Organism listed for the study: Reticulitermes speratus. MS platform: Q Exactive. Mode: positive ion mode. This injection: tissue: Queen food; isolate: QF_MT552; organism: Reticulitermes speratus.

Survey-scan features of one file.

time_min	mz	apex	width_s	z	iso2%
23.80	624.236	5.0e4	145	-	-
23.80	225.102	4.5e4	178	-	-
23.83	289.990	7.7e4	12	-	-
23.83	540.499	7.5e4	95	-	-
23.83	243.043	5.8e4	24	-	-
23.83	319.299	5.3e4	12	-	-
23.83	490.265	4.2e4	63	-	-
23.87	573.900	1.7e5	16	-	-
23.87	538.144	9.2e4	16	-	-
23.87	238.064	6.0e4	121	-	-
23.87	328.011	4.5e4	54	-	-
23.87	688.499	4.2e4	8	-	-
23.90	256.087	1.5e5	176	-	-
23.90	359.947	7.6e4	35	-	-
23.90	353.353	5.6e4	14	-	-
23.93	247.086	4.3e4	86	-	-
23.96	860.667	6.9e4	20	-	-
23.96	555.854	6.4e4	17	-	-
23.96	302.972	6.1e4	94	-	-
24.00	304.307	1.6e5	22	1	-
24.00	304.193	1.3e5	43	-	-
24.00	476.306	5.2e4	72	-	-
24.02	348.166	4.6e4	24	-	-
24.10	816.642	6.7e4	22	1	-
24.13	287.238	6.9e4	40	-	-
24.16	223.149	8.9e4	174	-	-
24.16	269.175	4.4e4	92	-	-
24.19	519.489	7.2e4	10	-	-
24.19	477.223	5.2e4	182	-	-
24.19	432.369	4.7e4	10	-	-
24.19	488.088	4.5e4	113	-	-
24.23	350.060	5.2e4	163	-	-
24.26	246.101	1.2e5	178	-	-
24.30	304.312	7.4e4	27	-	-
24.30	772.616	5.9e4	16	-	-
24.30	418.207	5.6e4	24	-	-
24.30	377.019	4.6e4	88	-	-
24.33	414.173	8.9e4	171	-	-
24.33	304.298	7.6e4	23	-	-
24.37	256.227	2.8e5	10	1	-
24.37	360.990	2.5e5	11	-	-
24.37	272.222	1.4e5	10	-	-
24.37	254.212	1.1e5	14	-	-
24.37	276.121	5.3e4	92	-	-
24.41	262.069	5.8e4	38	-	-
24.41	304.292	5.7e4	57	-	-
24.41	414.358	5.3e4	26	-	-
24.44	304.199	7.1e4	20	-	-
24.44	336.008	6.5e4	113	-	-
24.47	330.966	6.2e4	111	-	-
24.47	533.341	4.8e4	80	2	-
24.50	251.143	8.3e4	174	-	-
24.50	480.281	4.7e4	24	-	-
24.53	728.589	9.5e4	14	-	-
24.53	950.635	9.1e4	12	1	-
24.53	329.040	5.2e4	30	-	-
24.53	533.376	4.5e4	7	-	-
24.56	405.300	1.6e5	56	1	-
24.56	304.185	5.6e4	15	-	-
24.56	345.018	4.7e4	127	-	-
24.56	555.854	4.4e4	22	-	-
24.56	676.298	4.1e4	53	-	-
24.60	360.991	2.5e5	10	-	-
24.60	454.265	4.7e4	167	-	-
24.63	289.990	4.7e4	40	-	-
24.63	297.083	4.2e4	51	-	-
24.66	566.318	4.2e4	71	-	-
24.69	304.263	2.1e5	64	-	-
24.72	534.291	4.3e4	19	-	-
24.75	251.037	7.8e4	171	-	-
24.75	330.008	4.5e4	177	-	-
24.78	950.635	1.2e5	7	1	-
24.78	652.411	5.5e4	97	-	-
24.78	532.312	4.7e4	23	-	-
24.81	684.563	8.7e4	13	-	-
24.81	304.318	4.5e4	19	-	-
24.81	330.191	4.5e4	171	-	-
24.84	304.189	1.1e5	49	-	-
24.88	237.091	1.3e5	174	-	-
24.88	304.303	9.4e4	21	-	-
24.88	304.198	7.5e4	27	-	-
24.88	556.494	4.2e4	61	-	-
24.91	329.121	4.4e4	163	-	-
24.95	573.900	1.6e5	10	-	-
24.95	287.238	6.0e4	19	-	-
24.95	555.854	5.3e4	17	-	-
25.01	379.249	6.9e4	58	-	-
25.04	408.280	1.4e5	7	-	-
25.04	410.276	8.3e4	9	-	-
25.04	528.499	8.2e4	28	-	-
25.04	304.312	7.8e4	19	-	-
25.04	321.206	4.2e4	88	-	-
25.07	259.079	7.3e4	103	-	-
25.07	287.238	6.7e4	25	-	-
25.07	640.536	5.9e4	10	-	-
25.10	446.291	5.6e4	8	-	-
25.10	490.318	5.5e4	29	-	-
25.10	432.280	4.4e4	21	-	-
25.10	402.212	4.2e4	72	-	-
25.14	360.990	2.3e5	8	-	-
25.14	621.310	1.8e5	8	-	-
25.14	659.271	5.6e4	92	-	-
25.14	285.154	5.5e4	86	-	-
25.14	289.990	5.4e4	10	-	-
25.14	239.143	5.2e4	120	-	-
25.14	304.287	4.7e4	21	-	-
25.14	441.373	4.7e4	8	-	-
25.17	348.072	6.3e4	43	-	-
25.23	454.462	1.7e5	23	1	-
25.23	437.435	6.6e4	16	-	-
25.23	429.373	5.1e4	20	-	-
25.23	359.994	4.7e4	72	-	-
25.23	349.997	4.2e4	160	-	-
25.26	378.978	1.6e5	7	-	-
25.26	362.991	1.5e5	157	-	-
25.26	393.066	1.3e5	9	-	-
25.26	350.982	9.4e4	17	-	-
25.26	350.947	7.5e4	9	-	-
25.26	392.994	6.9e4	18	-	-
25.26	373.963	5.8e4	151	-	-
25.26	377.019	5.6e4	8	-	-
25.26	484.275	5.3e4	19	-	-
25.29	282.221	1.1e5	452	-	-
25.29	265.216	4.2e4	31	-	-
25.32	427.368	6.8e4	46	-	-
25.35	596.510	8.4e4	10	-	-
25.35	301.201	4.3e4	52	-	-
25.42	343.174	5.1e4	10	-	-
25.42	510.291	4.2e4	147	-	-
25.44	400.415	1.6e5	8	1	-
25.44	304.194	1.1e5	52	-	-
25.44	371.101	8.3e4	19	-	-
25.44	281.100	4.6e4	116	-	-
25.47	304.300	8.9e4	23	-	-
25.47	584.525	4.5e4	12	-	-
25.49	265.195	7.4e4	165	-	-
25.49	287.074	5.6e4	56	-	-
25.49	304.282	5.3e4	12	-	-
25.52	478.411	1.0e5	13	1	-
25.58	304.317	5.2e4	31	-	-
25.61	457.271	1.2e5	35	-	-
25.61	287.238	6.9e4	10	-	-
25.61	450.358	4.6e4	35	-	-
25.61	558.510	4.3e4	24	1	-
25.64	460.415	7.5e4	13	-	-
25.67	552.483	5.3e4	16	-	-
25.71	304.185	8.3e4	19	-	-
25.74	475.358	2.2e5	12	1	-
25.74	480.301	1.7e5	10	1	-
25.74	457.158	1.4e5	180	1	-
25.74	287.205	7.3e4	10	-	-
25.74	327.253	6.4e4	14	-	-
25.74	428.247	6.0e4	8	-	-
25.74	526.289	5.6e4	20	-	-
25.74	458.306	5.5e4	6	-	-
25.74	439.274	5.2e4	10	-	-
25.74	260.149	4.4e4	67	-	-
25.74	493.351	4.2e4	8	-	-
25.74	288.180	4.1e4	31	-	-
25.78	304.234	2.4e5	123	-	-
25.78	484.473	2.0e5	25	1	-
25.78	423.252	1.5e5	10	1	-
25.78	464.249	6.2e4	44	-	-
25.78	617.280	6.1e4	12	-	-
25.78	237.164	4.9e4	67	-	-
25.81	441.298	2.3e5	36	1	-
25.81	467.446	7.4e4	10	-	-
25.93	307.257	2.0e5	13	-	-
25.93	398.399	1.8e5	11	-	-
25.93	304.177	1.7e5	29	-	-
25.93	376.297	1.6e5	13	-	-
25.93	463.321	1.5e5	15	-	-
25.93	348.202	1.5e5	54	-	-
25.93	454.462	1.3e5	19	-	-
25.93	437.270	1.0e5	13	-	-
25.93	318.154	1.0e5	19	-	-
25.93	249.206	7.9e4	17	-	-
25.96	834.651	2.7e5	9	-	-
25.96	440.267	2.7e5	11	-	-
25.96	296.295	2.3e5	13	-	-
25.96	304.263	2.3e5	31	-	-
25.96	254.248	2.2e5	11	-	-
25.96	500.426	1.7e5	13	-	-
25.96	511.328	1.6e5	17	-	-
25.96	445.262	1.6e5	11	-	-
25.96	565.304	1.3e5	15	-	-
25.96	495.321	1.3e5	8	-	-
25.96	236.113	8.0e4	25	-	-
25.99	514.369	1.8e5	10	-	-
25.99	458.379	1.4e5	13	-	-
25.99	288.218	1.3e5	20	-	-
25.99	486.374	1.1e5	11	-	-
25.99	240.232	1.1e5	10	-	-
25.99	520.296	1.0e5	11	-	-
25.99	235.191	8.5e4	21	-	-
25.99	228.232	8.0e4	22	-	-
26.03	487.288	2.6e5	15	-	-
26.03	482.352	2.4e5	15	-	-
26.09	423.777	5.7e4	11	-	-
26.12	376.197	7.0e4	108	-	-
26.12	458.275	6.0e4	22	-	-
26.12	287.237	5.9e4	27	-	-
26.15	304.201	6.7e4	11	-	-
26.24	394.244	5.3e4	47	-	-
26.24	269.211	4.7e4	119	-	-
26.24	313.028	4.4e4	27	-	-
26.27	457.271	1.6e5	20	-	-
26.27	554.515	5.4e4	12	-	-
26.27	402.249	5.0e4	50	-	-
26.32	1006.662	1.3e5	9	1	-
26.32	350.982	4.6e4	25	-	-
26.32	349.997	4.2e4	27	-	-
26.35	522.291	5.9e4	41	-	-
26.35	364.986	4.6e4	22	-	-
26.35	537.488	4.6e4	20	-	-
26.35	676.298	4.3e4	106	-	-
26.38	304.197	8.0e4	13	-	-
26.38	287.238	6.6e4	41	-	-
26.38	329.040	4.6e4	29	-	-
26.42	223.148	7.7e4	37	-	-
26.42	227.070	5.8e4	9	-	-
26.45	287.205	7.7e4	25	-	-
26.45	329.121	4.3e4	27	-	-
26.45	336.008	4.2e4	29	-	-
26.48	304.312	9.4e4	50	-	-
26.48	304.282	6.0e4	80	-	-
26.48	330.966	4.4e4	27	-	-
26.48	248.186	4.3e4	41	-	-
26.51	265.195	6.7e4	518	-	-
26.57	432.259	6.1e4	65	-	-
26.57	490.318	5.5e4	20	-	-
26.57	490.265	4.2e4	65	-	-
26.61	487.271	2.5e5	8	-	-
26.61	826.599	2.4e5	8	-	-
26.61	528.298	2.1e5	8	-	-
26.61	486.262	2.1e5	10	-	-
26.61	530.299	1.8e5	10	1	38
26.61	536.292	1.4e5	12	1	52
26.61	857.639	1.3e5	8	-	-
26.61	515.379	1.2e5	12	1	-
26.61	489.272	8.7e4	8	-	-
26.61	554.251	8.2e4	12	-	-
26.61	369.336	7.9e4	8	-	-
26.61	512.327	7.3e4	16	-	-
26.61	568.303	7.2e4	10	-	-
26.61	841.663	6.7e4	8	-	-
26.61	527.290	5.3e4	12	-	-
26.61	457.310	5.2e4	8	-	-
26.61	548.345	4.3e4	54	-	-
26.65	455.322	2.7e5	14	1	-
26.65	750.563	2.3e5	22	1	-
26.65	355.368	1.8e5	12	-	-
26.65	531.357	1.3e5	12	-	-
26.65	304.189	1.1e5	19	-	-
26.65	425.303	8.9e4	10	-	-
26.65	528.276	7.2e4	12	-	-
26.65	477.317	7.2e4	10	-	-
26.65	491.268	6.5e4	8	-	-
26.65	567.351	6.3e4	10	-	-
26.65	659.272	6.3e4	72	-	-
26.65	406.244	6.2e4	68	-	-
26.65	560.374	5.5e4	8	-	-
26.65	229.143	5.1e4	55	-	-
26.65	482.260	4.4e4	72	-	-
26.68	494.249	8.8e4	22	-	-
26.68	539.288	6.1e4	14	-	-
26.68	374.181	4.4e4	56	-	-
26.71	362.217	8.6e4	427	-	-
26.71	420.405	4.9e4	10	-	-
26.71	504.281	4.5e4	67	-	-
26.71	355.284	4.2e4	14	-	-
26.77	304.287	5.0e4	36	-	-
26.77	345.018	4.6e4	102	-	-
26.81	287.205	8.1e4	30	-	-
26.81	330.191	5.0e4	13	-	-
26.81	247.086	4.2e4	41	-	-
26.84	498.488	8.0e4	12	-	-
26.87	364.357	1.6e5	11	1	-
26.87	371.101	5.7e4	70	-	-
26.87	602.463	4.8e4	54	-	-
26.93	304.185	4.8e4	46	-	-
26.93	336.008	4.7e4	84	-	-
26.98	612.162	4.2e4	12	-	-
27.04	246.101	1.1e5	362	-	-
27.08	416.374	1.7e5	29	1	-
27.08	399.347	1.7e5	66	1	-
27.08	304.193	1.3e5	14	-	-
27.08	506.297	5.9e4	52	-	-
27.08	420.223	5.3e4	193	-	-
27.08	255.232	4.6e4	116	-	-
27.11	304.317	5.9e4	36	-	-
27.14	623.386	5.6e4	11	-	-
27.20	640.413	7.2e4	17	-	-
27.20	299.258	4.3e4	76	-	-
27.23	304.199	1.3e5	22	-	-
27.23	304.292	6.1e4	42	-	-
27.23	246.134	4.1e4	73	-	-
27.26	433.331	2.2e5	69	-	-
27.26	287.238	6.5e4	19	-	-
27.26	402.358	5.6e4	16	-	-
27.26	388.233	4.7e4	89	-	-
27.29	473.132	4.8e4	138	-	-
27.29	297.242	4.8e4	78	-	-
27.32	520.276	5.4e4	22	-	-
27.32	295.957	4.2e4	105	-	-
27.36	304.312	7.0e4	13	-	-
27.36	319.055	4.5e4	69	-	-
27.36	490.301	4.3e4	89	-	-
27.36	540.161	4.2e4	82	-	-
27.39	488.395	1.3e5	9	1	-
27.39	321.206	5.0e4	22	-	-
27.42	304.302	1.2e5	11	-	-
27.42	301.126	9.2e4	437	-	-
27.42	350.217	5.5e4	91	-	-
27.42	306.154	5.5e4	148	-	-
27.45	582.546	5.6e4	36	-	-
27.45	227.128	4.3e4	174	-	-
27.45	364.358	4.3e4	13	-	-
27.48	434.335	5.7e4	91	-	-
27.48	517.344	4.5e4	9	-	-
27.48	510.291	4.3e4	96	-	-
27.51	287.237	6.8e4	40	-	-
27.54	259.079	7.4e4	220	-	-
27.57	326.342	6.7e4	9	-	-
27.57	366.212	5.4e4	108	-	-
27.60	377.018	1.9e5	11	-	-
27.60	359.947	1.8e5	7	-	-
27.60	350.982	1.4e5	7	-	-
27.60	359.994	1.3e5	9	-	-
27.60	392.994	1.3e5	9	-	-
27.60	339.345	1.2e5	7	-	-
27.60	244.019	1.0e5	17	-	-
27.60	364.986	9.8e4	11	-	-
27.60	350.946	9.5e4	8	-	-
27.60	223.988	8.7e4	9	-	-
27.60	306.190	6.1e4	36	-	-
27.60	357.236	6.0e4	85	-	-
27.60	260.149	5.5e4	54	-	-
27.60	251.149	5.4e4	33	-	-
27.60	271.227	4.7e4	31	-	-
27.60	281.100	4.4e4	183	-	-
27.66	546.488	1.1e5	13	1	-
27.66	287.205	7.8e4	42	-	-
27.70	372.126	4.3e4	20	-	-
27.73	304.263	1.6e5	46	-	-
27.73	285.154	5.4e4	154	-	-
27.76	388.233	4.9e4	38	-	-
27.79	426.394	5.9e4	42	-	-
27.82	303.218	5.5e4	30	-	-
27.88	304.188	1.2e5	60	-	-
27.88	304.313	6.5e4	34	-	-
27.88	295.003	4.6e4	129	-	-
27.91	304.293	4.8e4	17	-	-
27.94	287.238	7.1e4	53	-	-
27.94	652.412	5.8e4	115	-	-
27.94	330.008	4.5e4	116	-	-
27.94	446.291	4.5e4	58	-	-
27.97	822.482	5.7e4	7	-	-
28.00	446.238	4.7e4	174	-	-
28.03	448.131	8.6e4	8	-	-
28.03	329.040	5.0e4	105	-	-
28.05	304.297	6.3e4	34	-	-
28.05	406.207	5.1e4	123	-	-
28.05	340.063	4.4e4	23	-	-
28.11	527.859	1.6e5	11	-	-
28.11	304.194	1.1e5	17	1	-
28.11	317.935	4.2e4	19	-	-
28.20	392.228	1.1e5	276	-	-
28.23	313.028	4.8e4	146	-	-
28.23	315.180	4.3e4	159	-	-
28.26	393.315	1.3e5	9	-	-
28.26	330.966	6.2e4	189	-	-
28.26	476.307	5.0e4	78	-	-
28.26	520.276	4.1e4	37	-	-
28.29	682.460	1.8e5	11	1	-
28.29	647.423	1.3e5	11	1	-
28.29	396.223	4.6e4	101	-	-
28.35	673.528	2.3e5	12	1	-
28.38	251.200	4.2e4	73	-	-
28.41	304.299	1.3e5	7	-	-
28.41	304.199	6.5e4	10	-	-
28.41	466.265	5.8e4	56	-	-
28.41	388.342	5.1e4	69	-	-
28.43	570.546	5.8e4	26	-	-
28.43	304.292	5.0e4	30	-	-
28.47	399.347	1.3e5	15	-	-
28.47	364.358	7.2e4	9	-	-
28.47	352.197	4.9e4	40	-	-
28.47	402.249	4.7e4	13	-	-
28.50	378.978	2.7e5	8	-	-
28.50	393.065	1.7e5	8	-	-
28.50	416.374	1.5e5	13	1	-
28.50	547.520	8.9e4	12	-	-
28.50	359.947	8.2e4	8	-	-
28.50	252.217	4.8e4	19	-	-
28.50	429.240	4.2e4	41	-	-
28.53	698.454	1.1e5	14	1	-
28.56	304.234	2.4e5	308	-	-
28.56	304.192	1.5e5	55	-	-
28.56	362.181	6.1e4	186	-	-
